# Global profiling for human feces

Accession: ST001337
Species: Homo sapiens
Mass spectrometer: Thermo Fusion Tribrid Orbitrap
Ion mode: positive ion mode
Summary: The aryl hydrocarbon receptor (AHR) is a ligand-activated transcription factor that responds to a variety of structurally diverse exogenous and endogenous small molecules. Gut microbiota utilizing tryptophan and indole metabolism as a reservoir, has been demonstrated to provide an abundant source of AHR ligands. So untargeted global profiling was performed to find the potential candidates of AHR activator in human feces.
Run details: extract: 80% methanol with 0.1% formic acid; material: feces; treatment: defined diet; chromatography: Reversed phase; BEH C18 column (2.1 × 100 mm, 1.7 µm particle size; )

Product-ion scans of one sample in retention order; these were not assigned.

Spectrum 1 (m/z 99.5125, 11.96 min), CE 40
61.3593,0.984
69.5700,0.911
82.9395,1.000
91.6385,0.862

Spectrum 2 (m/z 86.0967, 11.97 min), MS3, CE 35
57.3884,0.823
60.1688,1.000

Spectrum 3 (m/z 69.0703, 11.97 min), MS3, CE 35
50.0556,0.916
50.1529,0.989
54.8417,0.877
55.4741,1.000
56.7888,0.957
56.9510,0.924
57.9380,0.971
59.8666,0.826
65.0773,0.925
66.1444,0.807
66.6824,0.821
66.9048,0.869
67.1278,0.985

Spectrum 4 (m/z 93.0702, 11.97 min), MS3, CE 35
62.3534,1.000
62.3764,0.927
72.5221,0.980

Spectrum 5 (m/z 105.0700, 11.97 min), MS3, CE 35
50.4493,0.954
53.8529,0.889
57.3753,0.879
57.9958,0.908
62.1299,0.854
64.3439,0.833
66.0015,0.844
72.8840,0.726
73.7342,1.000
77.1312,0.739
84.2501,0.802
88.6024,0.971
88.9602,0.856
89.6058,0.781
89.6298,0.726
90.3881,0.731
93.2338,0.960
93.9167,0.731
93.9343,0.761
94.8742,0.879
95.4938,0.964
100.1454,0.846

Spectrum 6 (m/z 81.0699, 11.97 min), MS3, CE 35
50.1349,0.887
50.1874,0.906
58.2456,1.000
77.9879,0.992

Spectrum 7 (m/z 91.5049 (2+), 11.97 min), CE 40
59.9306,0.726
65.0391,0.368
70.6455,0.286
73.6839,0.235
89.0021,0.333
110.7204,0.323
117.9600,0.481
118.3232,0.299
131.3346,0.265
178.2791,1.000
178.9659,0.291

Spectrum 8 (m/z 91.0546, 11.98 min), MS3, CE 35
50.6044,0.649
57.9595,0.776
60.5244,0.640
60.8821,0.660
63.1831,0.632
67.2260,0.703
70.6450,1.000
72.4044,0.676
78.5380,0.697
79.3163,0.689
81.1112,0.811
81.4933,0.819
82.5993,0.824

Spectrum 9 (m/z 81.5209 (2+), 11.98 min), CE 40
50.2812,0.047
53.0389,0.156
54.0341,0.048
56.9651,1.000
58.5049,0.402
62.5187,0.048
67.5102,0.199
70.0689,0.052
71.7240,0.052
79.0545,0.163
129.1828,0.047

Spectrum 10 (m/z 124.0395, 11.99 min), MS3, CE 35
78.0341,0.234
80.0496,0.484
124.0393,1.000

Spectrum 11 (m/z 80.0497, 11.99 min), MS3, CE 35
53.0387,0.155
58.8097,0.035
63.1924,0.035
80.0497,1.000

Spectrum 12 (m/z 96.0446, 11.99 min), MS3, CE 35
68.0498,0.126
78.0346,0.159
80.7771,0.055
96.0445,1.000

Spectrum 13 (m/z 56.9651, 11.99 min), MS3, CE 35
52.7143,0.411
56.9653,1.000

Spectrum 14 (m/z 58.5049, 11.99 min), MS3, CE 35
51.6519,0.952
53.6726,1.000
54.4211,0.975
54.5940,0.907
54.7425,0.894
55.0376,0.921

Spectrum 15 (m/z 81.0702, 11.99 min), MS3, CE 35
50.9751,0.945
51.0227,0.767
57.3918,0.841
58.8798,0.911
60.1392,0.695
61.0959,0.821
63.5852,0.861
65.1755,0.689
65.8507,0.739
66.0062,0.788
69.2529,0.815
74.4413,1.000
75.2983,0.719
75.7645,0.809
75.8700,0.775

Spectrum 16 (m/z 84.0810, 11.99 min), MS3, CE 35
50.9516,0.038
54.0005,0.027
55.0548,0.066
56.0498,0.470
63.0024,0.031
70.6544,0.033
82.0652,0.067
84.0810,1.000

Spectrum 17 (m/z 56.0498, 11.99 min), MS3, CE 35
50.4010,1.000
53.5164,0.797
54.4534,0.880

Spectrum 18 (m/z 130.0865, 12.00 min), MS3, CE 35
51.0229,0.777
51.5695,0.882
53.0014,0.747
55.1757,0.751
59.2060,0.834
60.3440,0.798
61.5286,0.819
65.3955,1.000
67.4824,0.768
68.2485,0.893
76.9107,0.863
76.9194,0.815
78.9499,0.907
82.7968,0.753
83.4694,0.760
83.6627,0.824
87.0588,0.802
87.9800,0.824
88.8499,0.857
98.1512,0.761
99.0317,0.816
103.1227,0.926
105.0198,0.930
110.5926,0.756
118.2410,0.870
126.5475,0.964

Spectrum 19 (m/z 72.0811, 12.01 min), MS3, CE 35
55.0545,0.393
56.0501,0.205
57.0576,0.388
70.0653,0.176
72.0816,1.000

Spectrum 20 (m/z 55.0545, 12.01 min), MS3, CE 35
54.1424,1.000

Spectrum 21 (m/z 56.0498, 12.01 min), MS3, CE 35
50.8111,0.788
51.5331,0.723
53.0495,0.683
53.2716,0.679
53.5881,0.586
56.0502,1.000

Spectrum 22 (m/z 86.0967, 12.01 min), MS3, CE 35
52.2084,0.232
52.3625,0.233
54.1466,0.230
55.0386,0.249
55.1616,0.221
55.9198,0.257
56.9020,0.288
57.6267,0.269
58.8043,0.257
60.4691,0.236
62.1863,0.269
64.8986,0.229
65.8055,0.262
68.2747,0.229
68.4058,0.274
72.4261,0.257
72.7018,0.220
73.6052,0.313
84.2383,0.256
84.3166,0.228
86.0971,1.000

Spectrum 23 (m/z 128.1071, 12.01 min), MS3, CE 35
51.7058,0.830
58.4633,0.780
64.6361,0.790
70.3616,0.897
72.9554,0.783
75.4586,0.909
75.4687,0.809
78.5037,0.768
80.8992,0.863
82.1922,0.806
82.4199,0.790
86.3114,0.775
86.8789,0.855
89.8190,0.817
97.0291,0.831
98.0552,0.772
102.9992,0.676
106.6241,0.814
107.8712,0.824
115.3650,1.000
115.3851,0.831
117.3136,0.882
118.8906,0.731
124.6563,0.781

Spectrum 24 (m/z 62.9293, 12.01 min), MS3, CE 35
52.8644,0.924
54.1791,0.876
54.7243,0.863
55.0883,0.916
55.2428,0.836
57.6588,0.865
58.8688,0.878
58.9357,1.000

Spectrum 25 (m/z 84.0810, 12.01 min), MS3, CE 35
51.7561,0.773
52.2687,0.878
57.0361,0.725
57.0627,0.824
57.2584,0.811
58.3438,0.734
63.9017,0.870
69.3906,0.806
71.6965,0.814
74.0448,0.903
75.5840,0.822
82.0462,1.000

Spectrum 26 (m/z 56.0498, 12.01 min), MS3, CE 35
52.4188,1.000

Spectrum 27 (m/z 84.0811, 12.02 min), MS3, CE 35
55.0548,0.078
56.0498,0.491
82.0656,0.073
84.0810,1.000

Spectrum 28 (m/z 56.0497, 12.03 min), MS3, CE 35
52.2172,0.947
53.7631,1.000

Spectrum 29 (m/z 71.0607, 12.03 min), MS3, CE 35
55.4344,0.405
71.0606,1.000

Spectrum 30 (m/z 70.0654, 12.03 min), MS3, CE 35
65.4532,0.070
70.0653,1.000

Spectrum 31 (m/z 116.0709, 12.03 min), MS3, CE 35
51.0152,0.808
52.1845,0.981
52.5134,0.863
59.7493,0.857
63.1450,0.932
63.5546,0.992
66.3574,0.832
66.5310,0.992
68.7590,1.000
76.8944,0.837
81.6516,0.861
82.0049,0.724
86.2570,0.858
87.1751,0.844
89.4191,0.961
91.1292,0.834
93.1012,0.787
95.9573,0.855
101.4363,0.825
101.5721,0.924
105.2287,0.873
112.5463,0.864

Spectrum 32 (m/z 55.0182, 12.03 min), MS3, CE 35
52.3155,1.000
52.7078,0.796

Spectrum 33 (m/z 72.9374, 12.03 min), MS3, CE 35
52.4184,0.807
56.4188,0.725
56.4687,0.812
56.5981,0.984
57.3273,0.837
58.6441,0.864
58.6505,1.000
59.8143,0.949
60.0971,0.817
62.3159,0.898
64.5943,0.708
66.6360,0.764
67.6545,0.999
69.9687,0.674
70.2074,0.875
70.9971,0.777
72.9378,0.926

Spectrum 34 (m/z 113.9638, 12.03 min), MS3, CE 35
50.0997,0.894
51.9254,0.771
72.9378,1.000
101.4392,0.852
106.7715,0.871

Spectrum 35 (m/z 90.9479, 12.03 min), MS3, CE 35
63.5644,1.000

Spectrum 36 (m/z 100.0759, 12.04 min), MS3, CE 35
56.0502,0.219
57.5616,0.188
100.0759,1.000

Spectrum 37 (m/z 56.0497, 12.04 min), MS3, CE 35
52.6693,0.805
52.7146,0.797
53.7865,0.853
54.1637,0.894
54.5414,0.759
56.0499,1.000

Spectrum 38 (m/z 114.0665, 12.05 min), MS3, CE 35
50.9595,0.857
51.6227,0.824
51.9954,0.804
52.1962,0.984
52.2404,0.785
54.5164,0.742
56.0071,0.695
57.1436,0.731
60.1339,0.822
67.4298,0.781
69.2926,0.811
69.8834,0.819
70.0621,0.679
70.0891,0.768
72.9457,0.719
73.0215,1.000
74.6000,0.899
83.6452,0.941
83.7305,0.780
85.1386,0.796
86.7518,0.946
92.3836,0.952
93.4552,0.778
99.6940,0.881
101.1156,0.939
101.9351,0.881
104.9480,0.822

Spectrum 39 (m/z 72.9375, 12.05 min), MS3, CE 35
55.5409,0.803
57.5522,0.748
57.6901,0.771
58.9899,0.888
61.5785,1.000
61.7949,0.680
62.5934,0.826
63.2048,0.703
64.5351,0.701
66.1738,0.654
66.8335,0.768
67.4239,0.709
69.1234,0.783

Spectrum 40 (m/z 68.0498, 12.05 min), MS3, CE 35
50.3066,0.756
50.6438,0.788
50.8747,0.778
50.9293,0.749
51.2704,0.772
51.3487,0.753
53.3063,0.871
54.4803,0.815
55.4174,0.852
55.8427,1.000
56.6204,0.889
57.3212,0.790
58.3722,0.818
58.4616,0.750
60.0160,0.731
